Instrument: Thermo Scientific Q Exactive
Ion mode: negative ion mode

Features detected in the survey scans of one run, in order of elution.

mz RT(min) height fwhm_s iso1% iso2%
220.179 10.50 3.7e4 28 - -
259.119 10.50 3.7e4 24 - -
238.025 10.53 3.3e5 18 11 36
134.061 10.53 1.4e5 16 - -
107.036 10.53 7.6e4 14 - -
218.023 10.53 6.4e4 28 - -
132.057 10.53 5.8e4 13 - -
120.057 10.53 5.1e4 7 - -
105.046 10.53 4.2e4 24 - -
208.935 10.55 7.5e4 31 - -
186.104 10.55 7.5e4 106 - -
236.024 10.55 5.1e4 18 - -
278.001 10.57 1.0e5 23 - -
468.100 10.57 6.7e4 17 - -
235.954 10.62 1.4e5 27 - -
427.087 10.62 1.1e5 21 - -
140.964 10.62 6.8e4 18 - -
232.979 10.62 5.7e4 74 - -
284.052 10.64 3.0e5 28 12 -
344.073 10.64 9.2e4 28 - -
245.043 10.67 3.3e5 9 - -
115.004 10.67 7.4e4 10 - -
420.105 10.69 7.1e4 14 - -
260.007 10.69 4.9e4 40 - -
179.990 10.72 2.8e5 6 - -
130.041 10.72 1.7e5 6 - -
308.013 10.72 1.4e5 30 - -
159.066 10.72 8.7e4 16 - -
94.951 10.72 6.1e4 23 - -
560.165 10.72 4.0e4 13 - -
156.005 10.76 4.5e4 71 - -
242.041 10.79 1.4e5 30 - -
379.092 10.79 9.0e4 17 - -
148.953 10.79 5.0e4 97 - -
324.044 10.79 4.6e4 35 - -
348.006 10.79 4.5e4 30 - -
276.932 10.79 3.7e4 54 - -
119.947 10.81 7.4e4 55 - -
534.152 10.81 6.4e4 20 - -
319.128 10.81 5.8e4 14 - -
397.102 10.81 4.2e4 10 - -
130.061 10.83 1.3e5 112 - -
95.010 10.83 7.2e4 58 - -
164.035 10.83 5.2e4 47 - -
87.045 10.86 4.3e5 102 7 -
76.970 10.86 3.7e5 43 - -
129.092 10.86 3.6e5 274 - -
166.015 10.86 8.0e4 32 - -
198.954 10.86 7.4e4 78 - -
134.865 10.86 7.0e4 18 - -
161.045 10.86 6.8e4 18 - -
121.014 10.86 6.6e4 62 - -
274.061 10.86 5.4e4 18 - -
258.083 10.86 5.0e4 17 - -
258.921 10.86 4.8e4 51 - -
180.042 10.86 3.7e4 45 - -
294.179 10.86 3.6e4 21 - -
212.060 10.88 4.0e5 15 - -
255.133 10.88 3.6e5 13 - -
292.034 10.88 2.5e5 18 12 47
349.092 10.88 2.3e5 11 14 37
125.900 10.88 1.8e5 18 - -
289.071 10.88 1.1e5 14 - -
238.067 10.88 7.4e4 17 - -
138.988 10.88 6.1e4 13 - -
232.050 10.88 5.9e4 17 - -
72.009 10.88 5.7e4 8 - -
232.013 10.88 5.4e4 17 - -
262.029 10.88 5.1e4 15 - -
99.045 10.88 5.0e4 94 - -
254.107 10.88 4.9e4 14 - -
96.009 10.88 4.3e4 165 - -
214.072 10.88 3.8e4 25 - -
233.151 10.90 1.7e5 10 - -
132.868 10.90 1.2e5 20 - -
125.899 10.90 1.2e5 17 - -
144.975 10.90 1.0e5 30 - -
214.049 10.90 7.7e4 18 - -
114.056 10.90 6.4e4 37 - -
132.057 10.90 6.2e4 15 - -
134.973 10.90 5.9e4 43 - -
187.061 10.90 4.7e4 17 - -
120.057 10.90 4.7e4 11 - -
111.009 10.90 4.2e4 32 - -
127.897 10.93 5.4e4 21 - -
123.902 10.95 4.1e5 22 - -
200.054 10.95 2.1e5 18 - -
130.040 10.95 1.9e5 18 - -
94.951 10.95 7.5e4 64 - -
134.866 10.95 7.0e4 7 - -
147.946 10.95 4.7e4 21 - -
225.052 10.95 4.5e4 30 - -
180.030 10.95 4.2e4 44 - -
95.980 10.97 2.4e5 74 - -
225.015 10.97 9.6e4 18 - -
114.937 10.97 7.6e4 18 - -
190.040 10.97 6.5e4 17 - -
213.015 10.97 6.2e4 17 - -
126.905 11.00 4.3e5 44 - -
211.000 11.00 8.3e4 47 - -
157.098 11.00 8.1e4 17 - -
222.016 11.00 5.9e4 28 - -
120.016 11.02 8.3e4 68 - -
80.012 11.02 4.3e4 33 - -
155.083 11.02 4.0e4 13 - -
96.985 11.04 5.4e4 71 - -
180.926 11.04 4.9e4 34 - -
76.970 11.07 4.0e5 33 - -
115.040 11.11 3.4e5 11 - -
131.035 11.11 2.8e5 13 - -
96.977 11.11 1.7e5 74 - -
122.968 11.11 4.5e4 35 - -
166.957 11.11 4.1e4 24 - -
183.005 11.14 1.0e5 71 - -
172.958 11.16 4.3e5 74 - -
176.984 11.16 9.1e4 65 - -
143.991 11.16 7.4e4 30 - -
204.913 11.16 5.6e4 24 - -
181.009 11.19 3.5e5 40 - -
116.113 11.19 1.1e5 4 - -
101.981 11.19 6.0e4 40 - -
310.935 11.19 4.3e4 27 - -
100.986 11.21 1.2e5 45 - -
162.960 11.23 2.9e5 31 - -
204.971 11.23 2.2e5 27 - -
228.932 11.23 2.0e5 26 - -
188.939 11.23 1.7e5 26 - -
130.135 11.23 1.4e5 6 - -
270.943 11.23 1.1e5 24 - -
246.981 11.23 9.4e4 48 - -
141.071 11.23 7.3e4 6 - -
94.951 11.23 6.3e4 21 - -
95.011 11.23 6.2e4 18 - -
294.904 11.23 6.0e4 26 - -
182.989 11.23 5.1e4 45 - -
286.974 11.23 5.1e4 33 - -
272.922 11.23 4.0e4 21 - -
244.906 11.23 3.7e4 23 - -
154.947 11.26 3.0e5 74 - -
173.957 11.26 5.3e4 28 - -
334.897 11.26 3.9e4 17 - -
135.895 11.28 4.0e4 19 - -
130.039 11.31 1.4e5 13 - -
145.051 11.31 1.3e5 14 - -
195.906 11.31 6.8e4 16 - -
182.049 11.31 5.4e4 11 - -
116.111 11.33 3.6e5 14 - -
130.134 11.35 1.4e5 14 - -
236.953 11.35 7.2e4 14 - -
116.031 11.38 2.6e5 13 - -
107.036 11.38 7.0e4 4 - -
130.040 11.40 1.5e5 21 - -
283.998 11.40 5.6e4 7 - -
92.006 11.42 2.4e5 6 - -
250.145 11.42 7.2e4 27 - -
225.054 11.42 4.7e4 7 - -
381.107 11.42 4.7e4 14 - -
207.058 11.45 3.1e5 18 - -
158.034 11.45 1.7e5 38 - -
221.157 11.45 1.5e5 24 - -
251.048 11.45 1.5e5 38 - -
94.039 11.45 1.1e5 7 - -
131.084 11.45 4.9e4 38 - -
331.097 11.45 4.7e4 11 - -
115.921 11.45 4.6e4 21 - -
85.018 11.45 4.3e4 38 - -
407.137 11.45 3.9e4 7 - -
76.039 11.47 2.5e5 7 - -
475.134 11.47 1.8e5 13 - -
250.076 11.47 1.6e5 35 - -
219.010 11.47 1.1e5 7 - -
248.973 11.47 8.6e4 113 - -
145.003 11.47 8.4e4 21 - -
225.054 11.47 6.7e4 7 - -
114.016 11.47 4.9e4 21 - -
474.138 11.47 4.4e4 13 - -
222.945 11.47 3.7e4 14 - -
359.125 11.49 4.1e5 18 19 -
179.038 11.49 3.4e5 13 - -
269.059 11.49 8.7e4 17 - -
140.964 11.49 8.6e4 41 - -
461.149 11.49 7.2e4 17 - -
545.208 11.49 6.0e4 10 - -
75.063 11.49 5.3e4 10 - -
287.090 11.49 5.2e4 11 - -
297.153 11.49 4.9e4 52 - -
114.992 11.49 4.2e4 57 - -
559.209 11.49 3.9e4 7 - -
145.030 11.52 3.9e5 13 - -
118.000 11.52 3.0e5 6 - -
289.050 11.52 2.3e5 38 - -
158.939 11.52 1.9e5 29 - -
367.154 11.52 1.1e5 22 - -
266.076 11.52 5.1e4 10 - -
378.379 11.52 4.8e4 31 - -
189.048 11.52 4.3e4 8 - -
118.083 11.54 3.9e5 18 - -
222.047 11.54 3.3e5 17 - -
205.051 11.54 2.7e5 29 - -
123.092 11.54 2.7e5 18 - -
379.384 11.54 2.5e5 28 - -
105.072 11.54 2.3e5 22 - -
116.112 11.54 2.0e5 19 - -
185.154 11.54 1.9e5 27 - -
149.114 11.54 1.5e5 19 - -
221.159 11.54 1.5e5 27 - -
131.035 11.54 1.3e5 15 - -
130.135 11.54 1.3e5 35 - -
185.046 11.54 9.8e4 8 - -
334.128 11.54 9.5e4 15 - -
301.152 11.54 7.6e4 19 - -
248.198 11.54 7.0e4 29 - -
222.058 11.54 4.6e4 21 - -
207.031 11.54 4.2e4 15 - -
76.039 11.56 3.7e5 6 - -
116.033 11.56 1.6e5 8 - -
219.010 11.56 1.5e5 15 - -
248.196 11.56 7.4e4 26 - -
135.030 11.56 6.0e4 13 - -
219.046 11.56 5.2e4 31 - -
103.022 11.59 3.8e5 13 - -
120.045 11.59 2.1e5 22 - -
110.045 11.59 2.0e5 10 - -
76.028 11.59 1.5e5 22 - -
331.114 11.59 8.5e4 20 - -
138.056 11.59 6.4e4 14 - -
93.039 11.59 5.6e4 11 - -
169.123 11.59 4.9e4 8 - -
269.086 11.59 4.8e4 32 - -
116.888 11.59 4.7e4 34 - -
125.053 11.61 2.0e5 21 - -
365.147 11.61 9.1e4 19 - -
136.024 11.61 8.0e4 22 - -
298.161 11.61 7.9e4 7 - -
245.053 11.61 7.1e4 15 - -
339.200 11.61 6.9e4 17 - -
308.129 11.61 6.4e4 11 - -
244.216 11.61 6.0e4 14 - -
327.088 11.61 5.6e4 10 - -
343.066 11.61 5.4e4 13 - -
223.157 11.61 5.2e4 15 - -
116.969 11.61 3.7e4 32 - -
309.132 11.63 3.8e5 19 - -
94.039 11.63 2.8e5 11 - -
104.062 11.63 2.6e5 18 - -
184.152 11.63 1.7e5 17 - -
86.051 11.63 1.3e5 22 - -
311.169 11.63 1.3e5 28 - -
130.041 11.63 1.0e5 20 - -
128.005 11.63 7.0e4 7 - -
121.042 11.63 6.5e4 13 - -
245.141 11.63 6.4e4 15 - -
275.108 11.63 5.7e4 17 - -
167.997 11.63 4.9e4 29 - -
579.225 11.63 4.5e4 17 - -
156.027 11.65 4.0e5 32 - -
378.912 11.65 2.7e5 15 - -
371.390 11.65 2.4e5 17 - -
357.110 11.65 2.3e5 14 21 -
174.038 11.65 1.9e5 29 - -
113.024 11.65 1.8e5 27 - -
563.231 11.65 1.3e5 25 - -
151.059 11.65 1.3e5 21 - -
372.161 11.65 1.1e5 8 - -
107.042 11.65 1.0e5 22 - -
326.097 11.65 9.9e4 17 - -
95.976 11.65 9.3e4 19 - -
116.035 11.65 7.9e4 15 - -
136.001 11.65 7.8e4 14 - -
116.026 11.65 7.5e4 21 - -
543.193 11.65 6.7e4 6 - -
247.077 11.65 6.3e4 13 - -
147.048 11.65 5.8e4 15 - -
156.078 11.65 5.7e4 10 - -
377.913 11.65 5.6e4 19 - -
259.077 11.65 5.2e4 13 - -
393.142 11.68 4.2e5 28 - -
564.225 11.68 4.2e5 27 - -
117.033 11.68 3.9e5 21 - -
377.139 11.68 3.5e5 28 - -
369.153 11.68 3.3e5 18 - -
239.077 11.68 3.2e5 21 - -
211.073 11.68 3.1e5 22 - -
453.163 11.68 3.0e5 21 - -
153.059 11.68 2.8e5 18 - -
316.171 11.68 2.7e5 21 - -
365.140 11.68 2.4e5 18 - -
370.934 11.68 2.2e5 15 - -
243.091 11.68 2.0e5 22 - -
433.160 11.68 1.8e5 11 - -
99.027 11.68 1.7e5 21 - -
278.118 11.68 1.4e5 13 - -
619.244 11.68 1.1e5 7 - -
372.129 11.68 9.7e4 10 - -
343.075 11.68 8.5e4 25 - -
249.069 11.68 8.4e4 32 - -
215.033 11.68 7.1e4 25 - -
350.155 11.68 6.5e4 7 - -
225.054 11.68 6.3e4 13 - -
378.384 11.68 5.6e4 21 - -
455.142 11.68 5.5e4 10 - -
135.048 11.70 3.7e5 22 - -
564.234 11.70 3.7e5 25 - -
120.057 11.70 3.2e5 21 - -
371.386 11.70 2.6e5 14 - -
379.379 11.70 2.6e5 22 - -
186.077 11.70 2.2e5 22 - -
317.118 11.70 2.2e5 27 - -
88.040 11.70 2.1e5 11 - -
201.071 11.70 1.7e5 27 - -
91.059 11.70 1.7e5 15 - -
228.082 11.70 1.2e5 21 - -
152.056 11.70 1.2e5 17 - -
230.078 11.70 8.6e4 24 - -
325.185 11.70 8.5e4 31 - -
392.139 11.70 8.1e4 25 - -
210.076 11.70 7.5e4 21 - -
143.035 11.70 7.1e4 28 - -
165.059 11.70 7.0e4 24 - -
397.156 11.70 6.6e4 19 - -
71.032 11.70 6.6e4 8 - -
138.067 11.70 5.8e4 15 - -
283.053 11.70 5.6e4 31 - -
118.000 11.72 3.9e5 8 - -
102.046 11.72 3.8e5 18 - -
123.005 11.72 3.0e5 22 - -
373.126 11.72 3.0e5 25 - -
110.045 11.72 2.9e5 10 - -
370.931 11.72 2.7e5 17 - -
77.015 11.72 2.3e5 34 - -
232.077 11.72 2.3e5 22 - -
183.993 11.72 1.9e5 17 - -
148.997 11.72 1.8e5 22 - -
430.178 11.72 1.7e5 14 - -
121.033 11.72 1.2e5 18 - -
149.046 11.72 9.9e4 7 - -
378.909 11.75 2.8e5 10 - -
166.996 11.75 2.8e5 15 - -
105.003 11.75 2.6e5 15 - -
103.040 11.75 1.8e5 35 - -
71.014 11.75 1.8e5 31 - -
380.153 11.75 1.7e5 24 - -
161.046 11.75 1.6e5 18 - -
220.948 11.75 1.5e5 26 - -
567.233 11.75 1.1e5 26 - -
376.143 11.75 1.0e5 28 - -
380.147 11.75 9.1e4 10 - -
156.067 11.75 8.3e4 27 - -
99.009 11.75 7.7e4 14 - -
182.066 11.75 7.4e4 13 - -
243.972 11.75 6.7e4 21 - -
136.001 11.75 6.6e4 21 - -
255.090 11.75 6.2e4 13 - -
307.113 11.75 5.4e4 14 - -
513.184 11.75 5.4e4 15 - -
222.944 11.75 5.0e4 29 - -
227.087 11.77 3.6e5 209 - -
183.061 11.77 7.8e4 40 - -
377.915 11.77 6.1e4 24 - -
195.051 11.77 5.8e4 13 - -
452.160 11.77 5.8e4 14 - -
149.024 11.77 5.4e4 4 - -
154.001 11.77 4.9e4 17 - -
116.035 11.77 4.8e4 18 - -
108.029 11.77 4.4e4 10 - -
103.031 11.77 4.3e4 7 - -
377.909 11.77 4.2e4 26 - -
219.010 11.79 1.1e5 7 - -
265.148 11.79 8.0e4 34 - -
413.116 11.79 7.6e4 7 - -
134.036 11.79 5.3e4 37 - -
164.035 11.79 4.0e4 21 - -
232.013 11.79 4.0e4 14 - -
559.209 11.79 4.0e4 8 - -
92.025 11.79 3.7e4 18 - -
145.030 11.82 2.9e5 18 - -
288.054 11.82 6.5e4 18 - -
212.068 11.82 5.7e4 36 - -
136.017 11.82 5.7e4 10 - -
211.000 11.82 5.0e4 29 - -
243.082 11.82 4.2e4 34 - -
101.061 11.84 4.3e5 78 - -
262.123 11.84 1.2e5 11 - -
141.070 11.84 9.9e4 7 - -
185.106 11.84 7.4e4 10 - -
331.097 11.84 7.3e4 10 - -
322.145 11.84 6.7e4 10 - -
379.064 11.84 3.7e4 15 - -
92.007 11.86 2.0e5 7 - -
74.004 11.86 1.6e5 7 - -
378.913 11.86 1.4e5 7 - -
105.004 11.86 7.5e4 9 - -
166.997 11.86 7.4e4 7 - -
123.005 11.86 7.2e4 7 - -
220.949 11.86 6.2e4 7 - -
247.948 11.86 4.8e4 9 - -
148.998 11.86 4.6e4 7 - -
181.054 11.86 4.4e4 47 - -
147.039 11.86 4.2e4 39 - -
183.994 11.86 3.8e4 7 - -
